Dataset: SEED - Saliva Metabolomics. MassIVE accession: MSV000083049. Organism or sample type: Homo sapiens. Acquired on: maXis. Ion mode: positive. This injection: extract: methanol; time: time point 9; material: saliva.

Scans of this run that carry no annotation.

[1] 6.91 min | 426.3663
idx m/e intensity
1 80.949 27
2 81.073 33
3 83.088 26
4 85.030 999
5 95.087 38
6 97.066 26
7 97.105 34
8 121.105 71
9 123.117 25
10 124.938 27
11 129.083 30
12 135.004 29
13 139.116 32
14 144.105 145
15 149.135 30
16 181.164 30
17 222.939 30
18 247.247 36
19 265.258 48
20 283.197 33
21 319.194 24
22 367.289 85
23 426.366 692

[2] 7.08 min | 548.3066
idx m/e intensity
1 120.969 147
2 176.997 102
3 184.078 82
4 189.994 53
5 195.007 183
6 208.001 367
7 341.314 607
8 342.317 189
9 381.305 113
10 443.262 370
11 444.262 82
12 461.272 999
13 462.273 221
14 548.301 369

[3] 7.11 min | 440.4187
idx m/e intensity
1 102.092 184
2 283.267 750
3 284.271 112
4 300.295 179
5 301.298 79
6 339.296 55
7 340.328 999
8 341.330 189
9 342.335 52
10 384.357 42
11 438.239 44
12 440.420 470

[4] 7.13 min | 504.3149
idx m/e intensity
1 81.072 16
2 120.969 96
3 135.009 15
4 146.000 50
5 164.013 25
6 176.997 23
7 195.006 127
8 341.311 290
9 342.318 82
10 367.327 49
11 381.299 42
12 382.306 20
13 443.259 116
14 461.271 999
15 462.275 271
16 463.277 41
17 504.314 107

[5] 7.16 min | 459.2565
idx m/e intensity
1 120.968 151
2 135.008 32
3 176.999 54
4 195.005 278
5 339.257 32
6 339.297 662
7 340.301 169
8 341.304 26
9 361.279 32
10 379.292 84
11 380.296 41
12 441.250 91
13 457.315 26
14 459.256 999

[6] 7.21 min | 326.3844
idx m/e intensity
1 95.088 57
2 184.210 52
3 186.225 190
4 187.229 39
5 307.267 21
6 326.384 999

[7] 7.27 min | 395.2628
idx m/e intensity
1 98.986 806
2 123.084 54
3 137.003 105
4 155.013 999
5 184.076 197
6 264.270 73
7 393.218 54

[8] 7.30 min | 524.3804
idx m/e intensity
1 86.098 38
2 104.109 244
3 105.112 15
4 125.002 62
5 166.066 10
6 184.077 999
7 185.079 66
8 186.082 11
9 258.115 28
10 341.311 45
11 342.316 11
12 506.373 45
13 507.374 13
14 524.380 168

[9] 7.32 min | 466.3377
idx m/e intensity
1 84.082 21
2 98.987 24
3 155.013 60
4 294.321 999
5 295.324 256
6 296.328 28
7 312.332 255
8 313.336 60
9 392.296 54
10 393.301 13
11 448.325 36
12 449.331 16
13 466.340 69

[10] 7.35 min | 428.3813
idx m/e intensity
1 85.030 279
2 123.119 35
3 184.075 49
4 258.048 31
5 294.195 37
6 297.280 36
7 311.300 999
8 312.301 147
9 328.295 43
10 345.219 29
11 428.382 86

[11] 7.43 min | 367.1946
idx m/e intensity
1 113.020 26
2 140.042 32
3 141.051 33
4 142.941 999
5 144.937 69
6 153.051 52
7 160.953 36
8 324.339 37
9 326.276 32
10 351.289 324
11 352.290 74
12 367.197 562

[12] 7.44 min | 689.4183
idx m/e intensity
1 142.941 131
2 367.195 999
3 368.198 199
4 369.194 63
5 370.197 11
6 385.206 30

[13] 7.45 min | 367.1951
idx m/e intensity
1 140.042 36
2 142.941 999
3 143.940 26
4 158.930 28
5 160.951 26
6 325.271 24
7 351.291 126
8 352.290 53
9 367.195 566

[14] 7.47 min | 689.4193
idx m/e intensity
1 142.941 151
2 282.284 10
3 309.287 14
4 367.195 999
5 368.198 200
6 369.195 59
7 385.208 38

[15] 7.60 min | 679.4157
idx m/e intensity
1 89.063 52
2 177.114 50
3 184.077 157
4 185.077 79
5 307.268 70
6 309.285 468
7 310.288 111
8 367.193 67
9 437.231 39
10 525.308 45
11 635.381 82
12 635.721 54
13 650.390 54
14 664.738 51
15 677.428 47
16 677.740 54
17 679.414 999

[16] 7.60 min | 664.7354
idx m/e intensity
1 80.947 55
2 95.088 53
3 133.087 68
4 264.272 54
5 309.282 461
6 310.284 104
7 367.197 66
8 437.244 74
9 481.265 65
10 525.289 62
11 531.268 60
12 569.327 60
13 620.701 103
14 621.046 61
15 650.398 54
16 662.414 999
17 662.717 47
18 662.916 931
19 663.073 72
20 664.737 819

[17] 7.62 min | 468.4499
idx m/e intensity
1 85.065 35
2 102.093 121
3 123.117 46
4 125.002 16
5 311.300 684
6 312.305 204
7 313.305 18
8 328.326 155
9 329.330 27
10 368.359 999
11 369.362 294
12 370.365 52
13 466.276 18
14 468.449 441

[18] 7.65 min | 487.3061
idx m/e intensity
1 263.051 521
2 264.055 90
3 319.116 792
4 320.120 149
5 321.120 23
6 375.179 999
7 376.181 333
8 377.184 50
9 431.238 140

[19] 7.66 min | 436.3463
idx m/e intensity
1 162.952 51
2 184.076 76
3 280.271 56
4 341.306 129
5 436.348 999

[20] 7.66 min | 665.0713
idx m/e intensity
1 87.046 45
2 184.073 57
3 264.268 61
4 309.285 396
5 337.114 49
6 481.271 74
7 531.273 56
8 569.316 56
9 589.431 45
10 596.374 56
11 620.708 47
12 621.042 69
13 662.421 48
14 662.730 48
15 662.907 106
16 663.409 87
17 663.473 355
18 665.071 999

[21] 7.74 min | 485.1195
idx m/e intensity
1 123.047 36
2 124.940 383
3 142.951 89
4 198.977 38
5 263.052 67
6 319.117 88
7 375.177 79
8 465.244 999
9 466.249 269
10 483.255 535
11 485.118 127

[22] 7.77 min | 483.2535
idx m/e intensity
1 124.940 212
2 142.948 107
3 225.046 63
4 236.968 55
5 375.177 62
6 465.243 999
7 466.247 164
8 481.268 115
9 483.253 501

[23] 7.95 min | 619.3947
idx m/e intensity
1 89.063 10
2 95.089 11
3 121.102 14
4 133.088 17
5 184.075 23
6 245.943 10
7 265.264 13
8 289.948 21
9 292.930 9
10 309.284 201
11 310.287 64
12 311.289 17
13 331.958 21
14 334.958 8
15 351.964 13
16 373.970 9
17 393.215 12
18 393.976 34
19 413.987 34
20 415.977 16
21 455.995 33
22 457.993 9
23 476.001 34
24 477.001 9
25 477.996 86
26 496.003 9
27 540.013 145
28 541.015 18
29 553.360 11
30 553.850 11
31 558.030 46
32 560.029 9
33 616.393 12
34 619.392 999

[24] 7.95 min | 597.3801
idx m/e intensity
1 89.063 32
2 121.103 12
3 123.122 21
4 133.088 21
5 135.113 10
6 153.133 11
7 265.255 12
8 309.282 215
9 310.291 37
10 477.279 10
11 481.351 10
12 493.260 11
13 495.292 12
14 538.336 9
15 594.375 23
16 594.875 16
17 597.380 999

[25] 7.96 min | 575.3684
idx m/e intensity
1 95.086 17
2 121.103 24
3 133.089 44
4 135.119 13
5 177.112 18
6 184.074 25
7 217.105 12
8 265.259 23
9 309.285 252
10 310.285 75
11 311.293 18
12 427.324 13
13 573.309 18
14 575.367 999

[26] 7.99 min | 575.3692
idx m/e intensity
1 95.088 26
2 133.092 20
3 145.088 15
4 184.077 21
5 309.284 274
6 310.289 72
7 515.322 29
8 572.355 27
9 573.322 39
10 575.368 999

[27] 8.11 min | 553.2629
idx m/e intensity
1 80.950 14
2 104.110 12
3 119.085 14
4 140.070 12
5 181.087 14
6 184.071 16
7 419.190 73
8 420.202 13
9 506.366 20
10 550.632 80
11 551.634 33
12 553.264 999

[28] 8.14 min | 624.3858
idx m/e intensity
1 289.946 19
2 309.284 21
3 351.961 14
4 393.977 25
5 413.984 13
6 415.980 17
7 455.999 28
8 457.989 15
9 476.000 21
10 477.996 42
11 540.016 107
12 541.013 16
13 558.024 30
14 622.039 999
15 624.386 220

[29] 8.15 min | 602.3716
idx m/e intensity
1 95.087 19
2 184.077 20
3 309.282 132
4 311.300 17
5 599.420 21
6 600.425 29
7 602.373 999

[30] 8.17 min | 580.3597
idx m/e intensity
1 184.075 34
2 309.283 167
3 310.285 35
4 339.225 21
5 580.359 999

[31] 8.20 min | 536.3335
idx m/e intensity
1 282.286 57
2 309.285 130
3 310.294 44
4 536.333 999

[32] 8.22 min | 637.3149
idx m/e intensity
1 147.119 74
2 148.122 13
3 189.167 18
4 239.049 50
5 295.112 23
6 337.029 296
7 338.032 46
8 393.093 315
9 394.096 42
10 395.097 10
11 449.153 10
12 469.125 80
13 470.129 22
14 525.189 399
15 526.192 107
16 527.194 20
17 581.251 999
18 582.255 348
19 583.257 53
20 637.315 303

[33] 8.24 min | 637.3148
idx m/e intensity
1 83.053 14
2 91.057 21
3 133.104 11
4 141.069 15
5 147.119 87
6 161.137 17
7 163.018 19
8 184.079 19
9 189.167 31
10 227.050 17
11 239.051 79
12 257.065 17
13 260.980 12
14 283.112 21
15 295.117 45
16 337.029 477
17 338.030 68
18 339.023 10
19 351.174 15
20 393.093 454
21 394.098 81
22 395.092 15
23 413.063 11
24 449.153 15
25 469.126 75
26 470.131 38
27 525.186 395
28 526.192 145
29 528.199 11
30 581.251 999
31 582.255 336
32 583.255 47
33 584.257 17
34 635.408 22
35 637.315 211

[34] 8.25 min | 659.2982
idx m/e intensity
1 135.082 55
2 168.067 37
3 191.147 27
4 244.874 28
5 391.173 46
6 657.404 30
7 659.298 999

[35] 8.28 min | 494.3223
idx m/e intensity
1 309.284 225
2 310.287 82
3 494.322 999

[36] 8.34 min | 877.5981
idx m/e intensity
1 121.106 19
2 146.985 61
3 184.076 788
4 185.079 35
5 293.988 19
6 309.284 30
7 310.283 28
8 311.289 19
9 313.275 17
10 626.594 21
11 628.547 27
12 688.644 43
13 689.651 214
14 690.658 106
15 691.669 33
16 751.534 18
17 761.560 21
18 792.603 21
19 810.608 101
20 811.615 45
21 812.606 24
22 820.640 21
23 873.567 32
24 874.549 22
25 874.709 30
26 875.565 20
27 877.598 999

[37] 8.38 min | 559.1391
idx m/e intensity
1 184.075 17
2 207.043 13
3 208.040 13
4 223.067 35
5 224.068 34
6 225.049 58
7 226.049 13
8 227.043 24
9 267.003 13
10 268.004 13
11 268.998 33
12 281.050 16
13 282.053 12
14 286.020 14
15 287.011 34
16 289.002 14
17 299.065 35
18 301.061 36
19 355.077 32
20 356.075 24
21 357.071 56
22 358.074 30
23 559.139 999

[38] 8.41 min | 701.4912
idx m/e intensity
1 184.076 85
2 185.081 6
3 310.291 10
4 339.296 10
5 419.230 6
6 561.494 5
7 664.425 9
8 664.928 14
9 699.450 25
10 699.950 22
11 701.493 999

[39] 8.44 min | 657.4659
idx m/e intensity
1 117.038 30
2 204.085 29
3 336.189 23
4 337.314 22
5 620.394 46
6 655.421 254
7 655.925 116
8 657.465 999

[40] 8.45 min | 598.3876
idx m/e intensity
1 99.065 63
2 113.081 37
3 115.090 52
4 117.038 35
5 184.077 34
6 295.163 34
7 311.300 184
8 313.297 90
9 321.220 52
10 323.276 49
11 339.220 38
12 577.549 205
13 578.554 189
14 579.545 36
15 595.486 64
16 595.557 999
17 596.560 564
18 598.390 634
